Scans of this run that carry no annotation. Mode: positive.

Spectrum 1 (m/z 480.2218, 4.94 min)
{"peak_list": [[91.0561,0.05],[162.0647,0.07],[181.0524,0.11],[202.2127,0.15],[223.0737,0.12],[311.0905,1.00],[343.0971,0.08],[343.1162,0.05],[343.1285,0.37]]}

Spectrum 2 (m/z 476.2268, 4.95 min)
{"peak_list": [[137.0605,0.23],[147.0437,0.20],[149.0536,0.04],[161.0629,0.15],[162.0620,0.05],[162.0721,0.06],[175.0760,0.05],[179.0703,0.47],[203.0753,0.10],[203.0864,0.05],[215.0679,0.62],[220.0935,0.07],[289.0826,0.08],[307.0976,1.00],[309.0889,0.06],[321.1153,0.14],[339.1233,0.31],[339.1449,0.13],[357.1334,0.20],[357.1550,0.05],[441.1874,0.40],[441.2169,0.05]]}

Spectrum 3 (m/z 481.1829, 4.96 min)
{"peak_list": [[133.0633,0.04],[258.2487,0.02],[312.1053,0.19],[344.1217,0.20],[481.1838,1.00]]}

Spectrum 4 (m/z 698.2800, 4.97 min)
{"peak_list": [[103.0565,0.13],[131.0486,0.59],[137.0625,0.14],[147.0351,0.14],[161.0576,0.37],[163.0822,0.08],[199.0782,0.33],[291.1166,0.05],[307.1142,0.21],[321.1072,0.16],[322.1071,0.11],[335.1042,0.16],[367.1050,0.51],[399.1456,0.23],[442.1646,0.31],[451.1870,0.19],[483.1866,1.00],[543.1880,0.38],[543.2055,0.27],[543.2369,0.14],[603.2200,0.43],[621.2218,0.73]]}

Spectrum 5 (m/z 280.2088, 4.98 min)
{"peak_list": [[57.0722,0.04],[93.0330,0.03],[101.0583,0.03],[121.0274,0.06],[122.0321,0.05],[149.0229,0.72],[150.0267,0.70],[193.0893,0.09],[194.0969,0.26],[195.1046,0.04],[196.1142,0.03],[208.1121,0.12],[239.0948,0.06],[250.1537,0.04],[265.1817,0.13],[280.2068,1.00]]}

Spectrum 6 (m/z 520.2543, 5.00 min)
{"peak_list": [[46.0695,0.10],[103.0578,0.06],[105.0706,0.11],[121.0630,0.05],[131.0527,0.12],[133.0660,0.16],[147.0717,0.04],[161.0593,0.42],[163.0735,0.27],[173.1375,0.04],[179.0715,0.07],[193.0872,1.00],[195.0337,0.05],[199.0771,0.14],[207.0382,0.05],[231.0747,0.07],[276.0893,0.06],[281.0512,0.08],[291.1019,0.34],[323.1301,0.51],[383.1532,0.04],[405.1921,0.16],[415.1718,0.25],[520.2607,0.05]]}

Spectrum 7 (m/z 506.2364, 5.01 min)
{"peak_list": [[103.0573,0.05],[105.0723,0.08],[119.0492,0.05],[131.0515,0.05],[135.0774,0.13],[135.0842,0.07],[136.0524,0.05],[148.0515,0.17],[149.0658,0.09],[151.0781,0.06],[161.0622,0.06],[175.0328,0.13],[175.0729,0.07],[177.0483,0.07],[179.0731,0.43],[191.0712,0.07],[195.0406,0.17],[207.0635,0.79],[209.0806,0.09],[225.9601,0.06],[291.1124,0.11],[337.1078,1.00],[344.1460,0.07],[369.1343,0.68],[506.2437,0.11]]}

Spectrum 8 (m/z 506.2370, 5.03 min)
{"peak_list": [[119.0453,0.04],[133.0638,0.08],[135.0789,0.26],[136.0535,0.05],[148.0545,0.11],[151.0764,0.10],[162.0664,0.17],[179.0711,0.36],[191.0706,0.28],[193.0917,0.06],[195.0345,0.25],[207.0662,0.74],[209.0786,0.08],[279.1076,0.09],[337.1077,1.00],[369.1285,0.35],[369.1436,0.29],[453.3267,0.12]]}

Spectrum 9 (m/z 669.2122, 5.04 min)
{"peak_list": [[164.0721,0.12],[177.0589,0.19],[255.1065,0.26],[259.0912,0.04],[351.1183,0.22],[475.1621,0.31],[637.2100,0.24],[669.2141,1.00]]}

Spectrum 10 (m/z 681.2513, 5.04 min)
{"peak_list": [[85.0672,0.08],[137.0625,0.05],[147.0444,1.00],[161.0572,0.16],[163.0776,0.18],[167.0672,0.19],[177.0569,0.17],[179.0705,0.26],[191.0693,0.26],[193.0876,0.59],[209.0849,0.06],[294.1471,0.18],[295.1462,0.07],[325.0553,0.11],[351.0995,0.36],[383.1107,0.12],[561.2923,0.10],[681.2529,0.17]]}

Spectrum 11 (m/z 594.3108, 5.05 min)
{"peak_list": [[46.0673,0.09],[69.0365,0.04],[155.0707,0.14],[173.0791,0.08],[241.1030,0.05],[259.1209,0.17],[267.0011,0.03],[325.1075,0.11],[377.1721,0.12],[383.1398,0.15],[443.1745,0.13],[457.1728,0.17],[576.3633,0.15],[594.3174,1.00]]}

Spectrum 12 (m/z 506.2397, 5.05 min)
{"peak_list": [[120.0608,0.07],[135.0794,0.06],[147.0486,0.08],[148.0506,0.16],[149.0594,0.10],[177.0508,0.10],[179.0701,0.31],[207.0655,0.34],[209.0780,0.21],[337.1100,1.00],[369.1283,0.25]]}

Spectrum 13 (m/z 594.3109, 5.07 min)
{"peak_list": [[46.0684,0.12],[69.0363,0.04],[131.0504,0.01],[147.0418,0.06],[155.0645,0.03],[173.0865,0.03],[195.0544,0.04],[241.1041,0.12],[259.1218,0.04],[281.0540,0.02],[345.1583,0.07],[356.0703,0.22],[359.1692,0.07],[383.1403,0.06],[425.1681,0.03],[431.1844,0.11],[457.1778,0.13],[457.1914,0.08],[594.3103,1.00]]}

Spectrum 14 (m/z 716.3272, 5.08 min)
{"peak_list": [[131.0496,0.06],[167.0707,0.18],[177.0558,0.22],[179.0706,0.52],[181.0486,0.17],[191.0673,0.87],[193.0907,0.16],[233.0854,0.26],[263.0930,0.18],[267.0967,0.09],[285.1106,0.05],[369.1288,0.21],[385.1232,0.38],[385.1514,0.22],[417.1584,1.00],[417.1805,0.17],[579.1743,0.47],[579.2306,0.64],[681.2784,0.22]]}

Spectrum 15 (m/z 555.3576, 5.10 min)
{"peak_list": [[71.0507,0.27],[86.0942,0.20],[177.0474,0.14],[555.3548,1.00]]}

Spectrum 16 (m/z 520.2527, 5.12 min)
{"peak_list": [[161.0593,0.04],[249.0920,0.06],[263.1066,0.09],[291.1043,0.31],[308.1089,0.08],[323.1270,1.00],[383.1503,0.31],[421.2705,0.04],[425.1924,0.09]]}

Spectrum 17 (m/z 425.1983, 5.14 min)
{"peak_list": [[85.0672,0.07],[201.0934,0.05],[203.0852,0.20],[203.0966,0.20],[231.0762,0.11],[232.0851,0.14],[248.0856,0.18],[276.0781,0.36],[277.0960,0.13],[291.1013,0.74],[291.1144,0.11],[293.0744,0.08],[293.0945,0.06],[323.1327,1.00]]}

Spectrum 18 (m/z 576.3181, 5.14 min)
{"peak_list": [[46.0678,0.41],[110.0726,0.84],[178.1335,0.27],[199.1868,0.33],[209.1389,0.10],[220.1142,0.50],[227.1731,0.50],[231.1318,0.30],[250.1768,0.48],[251.1621,0.85],[346.2220,0.87],[350.2207,1.00],[449.3132,0.14],[463.3033,0.14],[479.0940,0.29],[548.4059,0.63]]}

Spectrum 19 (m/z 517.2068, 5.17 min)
{"peak_list": [[107.0513,0.10],[121.0719,0.06],[145.0277,0.12],[147.0457,0.12],[151.0725,0.22],[165.0495,0.10],[177.0536,0.35],[179.0721,0.37],[181.0528,0.19],[205.0828,0.07],[207.0653,1.00],[208.0679,0.27],[208.0767,0.11],[218.0665,0.30],[219.0950,0.08],[291.1079,0.30],[309.1332,0.13],[383.1027,0.60],[415.1399,0.52],[415.1617,0.10]]}

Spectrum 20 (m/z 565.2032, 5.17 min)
{"peak_list": [[70.0664,0.04],[72.0832,0.05],[91.0586,0.10],[121.0643,1.00],[137.0624,0.15],[167.0735,0.10],[231.0664,0.08],[473.1525,0.22],[476.2946,0.22],[548.3360,0.53]]}

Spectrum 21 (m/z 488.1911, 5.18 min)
{"peak_list": [[85.0657,0.06],[121.0666,0.08],[130.0377,0.08],[131.0492,0.26],[145.0688,0.09],[147.0517,0.06],[161.0602,0.16],[162.0685,0.44],[163.0770,0.24],[179.0329,0.06],[179.0700,0.16],[180.0757,0.06],[205.0494,0.38],[207.0282,0.07],[209.0417,0.10],[221.0583,0.06],[229.0440,0.08],[245.0447,0.14],[249.0598,0.14],[263.0527,0.15],[264.1176,0.07],[277.0515,0.10],[309.0685,0.11],[337.0719,0.92],[337.1341,0.06],[343.1135,0.08],[357.0968,0.11],[368.0619,0.18],[369.0972,1.00],[387.1055,0.50],[425.1277,0.06],[435.2505,0.09],[470.3223,0.18],[471.1701,0.56],[471.2693,0.07],[488.1850,0.41]]}

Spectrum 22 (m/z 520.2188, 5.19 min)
{"peak_list": [[105.0695,0.06],[132.0545,0.09],[161.0609,0.28],[192.0775,0.24],[193.0836,0.15],[203.0822,0.08],[263.1206,0.13],[293.1400,0.16],[294.1377,0.07],[323.1274,1.00],[383.1130,0.06],[383.1489,0.15],[425.1859,0.52]]}

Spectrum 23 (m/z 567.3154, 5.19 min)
{"peak_list": [[72.0792,0.01],[72.0842,0.03],[86.0945,0.05],[353.2402,0.07],[403.2275,0.05],[536.8276,0.03],[545.8170,0.23],[567.3096,1.00]]}

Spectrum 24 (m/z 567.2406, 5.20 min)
{"peak_list": [[536.8083,0.04],[567.2369,1.00]]}

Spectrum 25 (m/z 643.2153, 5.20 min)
{"peak_list": [[91.0579,0.07],[103.0530,0.05],[121.0647,1.00],[332.2183,0.18],[567.2313,0.24],[625.3401,0.25]]}

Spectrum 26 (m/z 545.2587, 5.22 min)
{"peak_list": [[105.0722,0.19],[127.0814,0.48],[155.0671,0.61],[163.0747,0.31],[173.0814,0.68],[227.1304,0.37],[267.1752,0.20],[307.1657,0.21],[309.2138,0.22],[345.1538,0.28],[345.1662,0.34],[350.2057,0.46],[545.2601,1.00]]}

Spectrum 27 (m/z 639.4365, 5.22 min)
{"peak_list": [[137.0581,0.05],[251.2028,0.11],[291.1746,0.07],[309.2051,0.36],[331.1880,0.15],[352.2386,0.05],[352.2581,0.11],[353.1267,0.22],[353.1503,0.14],[353.2278,1.00],[353.2515,0.10],[639.4446,0.41]]}

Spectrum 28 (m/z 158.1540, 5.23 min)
{"peak_list": [[41.0418,0.33],[46.0311,0.49],[57.0722,0.25],[77.0406,0.04],[89.0431,0.10],[91.0582,0.14],[102.0893,0.95],[123.1155,0.08],[128.0481,0.05],[158.1515,1.00]]}

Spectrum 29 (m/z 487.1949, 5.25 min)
{"peak_list": [[91.0555,0.16],[111.0854,0.09],[119.0507,0.09],[119.0895,0.13],[125.0934,0.14],[145.0617,0.10],[149.0616,0.07],[151.0391,0.60],[151.0820,0.10],[175.1206,0.05],[179.0668,0.11],[203.0690,0.29],[205.0864,0.35],[207.0634,0.73],[217.0945,0.12],[325.1612,0.59],[353.0848,0.38],[385.1292,1.00],[451.3020,0.17],[469.2958,0.26]]}

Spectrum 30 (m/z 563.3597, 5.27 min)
{"peak_list": [[72.0877,0.05],[86.0981,0.11],[135.1163,0.04],[155.0717,0.19],[173.0854,0.55],[174.0819,0.33],[177.0547,0.15],[181.1062,0.05],[201.1122,0.16],[277.1382,0.22],[309.1975,0.10],[336.2489,0.31],[345.1490,0.07],[345.1647,0.07],[346.1588,0.11],[397.2705,0.08],[467.2820,0.12],[503.2372,0.13],[517.2543,0.17],[546.2602,1.00],[563.3677,0.59]]}

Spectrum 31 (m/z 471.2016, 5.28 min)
{"peak_list": [[86.0955,0.15],[123.0444,0.11],[137.0601,0.11],[163.0406,0.23],[167.0710,0.20],[191.0316,0.13],[203.1055,0.95],[205.0524,0.14],[215.0671,0.10],[217.0844,0.32],[221.1159,0.11],[221.1370,0.11],[229.1487,0.14],[231.0807,0.09],[245.0781,0.19],[246.0672,0.15],[247.0697,0.15],[259.0764,0.15],[260.0822,0.19],[287.0577,0.12],[288.0739,0.28],[290.0821,0.08],[291.0948,0.16],[291.1078,0.12],[304.0740,0.19],[305.0808,0.48],[305.0985,0.12],[306.0825,0.08],[319.0909,0.53],[320.0908,0.13],[337.0943,0.13],[337.1115,0.13],[351.1186,1.00],[369.1344,0.41],[411.1350,0.15],[453.1964,0.41]]}

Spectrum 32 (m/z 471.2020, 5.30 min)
{"peak_list": [[161.0566,0.12],[167.0758,0.06],[189.0640,0.06],[191.0699,0.10],[203.1032,0.38],[204.0787,0.09],[215.0747,0.08],[217.0880,0.21],[230.0711,0.09],[258.0634,0.10],[259.0731,0.10],[263.1010,0.08],[272.0519,0.12],[273.0912,0.08],[276.0772,0.21],[277.0824,0.08],[287.0722,0.21],[289.0725,0.11],[291.1013,0.16],[291.1145,0.16],[293.0909,0.28],[294.1036,0.11],[304.0721,0.14],[304.0927,0.08],[305.0813,0.52],[319.0944,0.31],[322.0965,0.06],[336.0945,0.17],[337.1066,0.52],[351.0890,0.06],[351.1186,0.13],[351.1292,0.69],[369.1341,0.44],[435.1823,0.23],[453.1990,0.57],[471.2065,1.00]]}

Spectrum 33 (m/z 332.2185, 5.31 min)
{"peak_list": [[46.0672,0.01],[67.0570,0.01],[77.0401,0.01],[81.0685,0.04],[93.0698,0.10],[133.0688,0.08],[167.0662,0.02],[279.2319,0.11],[296.1466,0.11],[332.2164,1.00]]}

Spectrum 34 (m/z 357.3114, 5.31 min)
{"peak_list": [[79.0569,0.26],[81.0767,0.05],[91.0573,0.15],[105.0742,0.08],[107.0882,0.21],[119.0508,0.06],[119.0903,0.12],[125.0982,0.09],[131.0868,0.12],[135.1189,0.09],[137.0955,0.06],[161.0242,0.10],[259.2150,0.09],[277.2148,0.75],[279.2397,0.31],[294.2433,1.00],[294.2718,0.27]]}

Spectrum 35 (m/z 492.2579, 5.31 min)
{"peak_list": [[91.0558,0.08],[103.0516,0.06],[105.0311,0.13],[119.0531,0.10],[137.0607,0.13],[161.0589,0.20],[163.0748,0.09],[179.0706,0.05],[189.0902,0.10],[193.0829,0.45],[217.0854,0.19],[279.1075,0.12],[291.1014,0.16],[309.1154,0.48],[323.1208,0.23],[341.1396,1.00]]}

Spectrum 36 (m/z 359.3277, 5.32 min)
{"peak_list": [[67.0569,0.07],[81.0545,0.19],[81.0731,0.09],[119.0845,0.05],[279.2233,1.00],[296.2600,0.06]]}

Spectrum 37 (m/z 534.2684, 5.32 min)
{"peak_list": [[113.0620,0.06],[185.1365,0.06],[221.0349,0.08],[263.1020,0.09],[323.1271,0.20],[351.0837,0.05],[351.0969,0.10],[351.1220,0.16],[368.1176,0.48],[383.1453,1.00],[383.1796,0.05],[485.2199,0.18],[517.2184,0.19]]}

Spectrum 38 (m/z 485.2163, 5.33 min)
{"peak_list": [[221.0412,0.14],[229.0865,0.18],[231.0961,0.33],[308.1008,0.04],[368.1348,0.14],[383.1538,1.00],[467.2440,0.21]]}

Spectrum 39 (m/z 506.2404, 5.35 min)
{"peak_list": [[189.0539,0.11],[195.0365,0.21],[201.0623,0.06],[231.0639,0.25],[323.0922,1.00],[325.1023,0.05],[337.0938,0.05],[355.1129,0.33],[355.1291,0.07]]}

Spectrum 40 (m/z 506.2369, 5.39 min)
{"peak_list": [[116.9702,0.10],[130.0427,0.05],[161.0594,0.08],[162.0654,0.04],[191.0741,0.05],[195.0393,0.14],[201.0589,0.06],[231.0666,0.28],[323.0922,1.00],[337.1102,0.08],[355.1107,0.49],[371.1809,0.05],[488.3455,0.05]]}

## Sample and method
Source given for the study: unidentified soil organisms
MS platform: TripleTOF 5600
Method: positive mode, TripleTOF 5600
Material: soil
Project: Nitrogen deposition soil samples
